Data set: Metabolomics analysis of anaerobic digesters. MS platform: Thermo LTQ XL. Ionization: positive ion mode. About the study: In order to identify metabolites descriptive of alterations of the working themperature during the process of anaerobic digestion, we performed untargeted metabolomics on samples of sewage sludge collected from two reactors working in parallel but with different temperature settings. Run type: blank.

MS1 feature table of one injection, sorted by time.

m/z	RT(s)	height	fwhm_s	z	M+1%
458.635	712	1.7e4	12	2	43
83.060	712	1.0e4	10	-	-
207.158	712	9.2e3	8	-	-
60.057	712	6.3e3	7	-	-
77.071	713	1.3e4	18	-	-
94.929	713	1.3e4	3	-	-
166.114	713	1.1e4	22	-	-
81.987	714	8.4e4	37	-	-
164.102	714	1.8e4	12	-	-
198.950	714	1.2e4	12	-	-
193.144	714	7.7e3	9	-	-
146.099	715	1.1e4	17	-	-
286.137	715	8.4e3	7	-	-
466.622	716	3.1e4	37	-	-
164.100	716	1.1e4	4	-	-
164.140	716	6.5e3	8	-	-
321.131	716	9.9e3	24	-	-
124.086	716	9.7e3	4	-	-
378.322	716	8.6e3	7	-	-
123.091	717	2.7e5	53	-	-
399.999	717	1.6e4	29	-	-
277.104	717	1.1e4	12	-	-
286.134	717	1.0e4	8	-	-
391.284	718	1.3e4	34	-	-
212.086	719	3.2e4	121	-	-
406.202	719	8.2e3	7	-	-
436.253	719	8.2e3	8	-	-
269.104	719	7.8e3	16	-	-
370.295	721	1.2e4	23	-	-
166.114	721	1.0e4	16	-	-
290.106	721	6.8e3	7	-	-
382.028	722	8.9e3	23	-	-
60.045	722	8.5e3	12	-	-
568.331	723	1.2e4	11	-	-
546.399	723	1.1e4	11	-	-
311.096	723	6.7e3	8	-	-
270.093	725	1.1e4	8	-	-
194.690	725	7.8e3	79	-	-
286.121	726	5.6e4	34	-	-
243.287	726	9.4e3	21	-	-
81.044	726	7.7e3	6	-	-
326.067	727	1.2e5	27	-	-
286.108	727	6.2e4	13	-	-
164.106	727	6.0e4	8	-	-
288.117	727	3.4e4	40	-	-
77.004	727	7.4e3	12	-	-
193.143	727	7.3e3	4	-	-
459.634	727	6.8e3	16	-	-
114.893	728	8.2e3	5	-	-
136.942	729	1.8e4	5	-	-
83.060	729	1.1e4	6	-	-
411.322	729	1.1e4	25	-	-
268.097	730	4.2e4	21	-	-
286.101	730	2.0e4	20	-	-
289.113	731	2.6e4	6	-	-
324.062	731	2.5e4	10	-	-
610.178	731	2.2e4	16	-	-
507.328	731	9.8e3	14	-	-
174.886	731	7.3e3	6	-	-
286.105	732	5.4e4	12	-	-
324.060	732	2.1e4	17	-	-
327.071	732	1.2e4	23	-	-
365.157	732	6.8e3	5	-	-
165.109	733	1.6e5	45	1	7
146.094	734	1.7e4	7	-	-
168.122	734	8.7e3	11	-	-
466.623	735	2.2e4	17	-	-
81.044	735	6.3e3	6	-	-
81.987	736	6.8e4	35	-	-
611.172	736	1.6e4	23	-	-
286.094	736	1.5e4	25	-	-
164.119	736	1.3e4	5	-	-
286.136	736	1.2e4	8	-	-
568.332	736	8.9e3	18	-	-
267.172	737	9.3e3	11	-	-
237.978	737	9.0e3	15	-	-
330.336	737	6.9e3	6	-	-
217.049	737	5.4e3	8	-	-
286.123	738	3.1e4	8	-	-
309.094	738	7.4e3	9	-	-
131.162	738	6.1e3	9	-	-
75.099	739	6.5e3	11	-	-
123.091	740	2.9e5	25	-	-
214.083	740	1.0e4	28	-	-
284.084	740	8.4e3	7	-	-
222.005	741	9.1e3	6	-	-
270.093	741	8.9e3	13	-	-
155.154	741	8.8e3	18	-	-
324.062	741	2.0e4	10	-	-
309.098	741	2.0e4	27	-	-
288.121	741	1.2e4	8	-	-
94.929	741	1.1e4	22	-	-
263.178	741	1.1e4	17	-	-
269.100	741	1.0e4	14	-	-
321.130	741	1.0e4	15	-	-
124.087	741	9.8e3	6	-	-
328.063	741	9.1e3	7	-	-
136.940	742	3.3e5	7	-	-
480.282	742	9.1e3	6	-	-
83.060	742	7.1e3	5	-	-
286.044	743	1.3e4	17	-	-
354.941	743	9.5e3	8	-	-
243.287	743	9.0e3	5	-	-
199.180	743	8.6e3	16	-	-
165.109	744	1.5e5	4	1	9
358.368	744	5.2e3	4	-	-
88.075	745	1.3e5	51	-	-
286.183	745	9.3e3	20	-	-
109.076	746	6.7e3	15	-	-
164.103	747	2.6e4	9	-	-
164.140	747	1.3e4	29	-	-
164.079	747	1.1e4	31	-	-
255.989	747	5.1e3	9	-	-
140.001	748	1.3e5	33	-	-
274.274	748	1.2e4	25	-	-
553.207	748	1.1e4	11	-	-
163.132	748	9.6e3	8	-	-
114.893	748	7.2e3	11	-	-
165.109	749	1.8e5	7	-	-
364.091	749	4.6e4	109	-	-
105.042	749	7.7e3	10	-	-
123.091	750	3.3e5	8	-	-
286.123	750	3.8e4	8	-	-
204.141	750	2.4e4	87	-	-
286.133	750	1.1e4	12	-	-
382.028	750	8.3e3	11	-	-
286.100	750	1.9e4	13	-	-
222.152	750	1.4e4	20	-	-
153.090	750	8.1e3	13	-	-
168.122	750	6.2e3	9	-	-
112.895	751	3.5e4	66	-	-
289.113	751	2.1e4	18	-	-
104.106	751	1.9e4	16	-	-
77.071	751	1.5e4	32	-	-
327.070	751	1.4e4	7	-	-
77.004	751	6.0e3	12	-	-
286.106	752	3.5e4	11	-	-
480.280	752	1.7e4	19	-	-
321.130	752	1.1e4	12	-	-
60.057	752	8.2e3	21	-	-
139.990	752	5.2e3	4	-	-
117.113	753	1.2e4	8	-	-
326.067	754	8.1e4	32	-	-
378.321	754	8.2e3	9	-	-
131.162	754	7.2e3	12	-	-
309.098	755	1.3e4	27	-	-
268.081	755	6.2e3	11	-	-
466.623	756	1.9e4	24	-	-
183.047	756	1.6e4	7	-	-
59.073	756	6.0e3	7	-	-
286.106	757	5.1e4	16	-	-
324.075	757	3.6e4	17	-	-
324.062	757	2.1e4	37	-	-
402.047	757	1.9e4	51	-	-
124.086	757	8.3e3	13	-	-
365.157	757	5.9e3	5	-	-
165.109	758	2.2e5	15	-	-
164.113	758	5.5e4	16	-	-
118.086	758	3.7e4	7	-	-
268.103	758	3.6e4	42	-	-
324.078	758	1.3e4	13	-	-
114.091	758	1.3e4	32	-	-
240.999	758	9.5e3	21	-	-
284.084	758	8.0e3	5	-	-
104.992	758	7.8e3	15	-	-
268.097	758	3.7e4	11	-	-
286.099	758	1.7e4	12	-	-
568.331	758	1.3e4	22	-	-
330.336	758	8.0e3	8	-	-
158.987	758	5.8e3	4	-	-
502.376	759	1.4e4	7	-	-
463.302	759	1.4e4	92	-	-
326.068	760	6.6e4	7	-	-
167.110	760	9.3e3	17	-	-
546.399	761	1.5e4	13	-	-
593.201	761	1.2e4	25	-	-
144.981	761	6.7e3	7	-	-
164.099	762	1.3e4	15	-	-
164.119	763	1.7e4	33	-	-
345.166	763	8.7e3	7	-	-
164.121	764	1.1e4	17	-	-
193.144	764	1.0e4	14	-	-
56.049	764	7.8e3	8	-	-
136.940	765	3.1e5	6	-	-
94.929	765	6.5e3	6	-	-
553.208	766	1.2e4	12	-	-
163.132	766	9.0e3	10	-	-
567.328	767	2.7e4	156	-	-
345.170	768	2.2e4	23	-	-
286.128	769	1.6e4	14	-	-
507.328	769	1.1e4	25	-	-
467.124	769	1.0e4	6	2	89
83.060	769	7.1e3	5	-	-
109.076	769	6.6e3	5	-	-
178.125	770	4.5e4	95	-	-
243.287	770	1.2e4	19	-	-
214.083	770	1.2e4	15	-	-
199.180	770	1.2e4	10	-	-
305.087	770	1.1e4	20	-	-
278.955	770	1.0e4	10	-	-
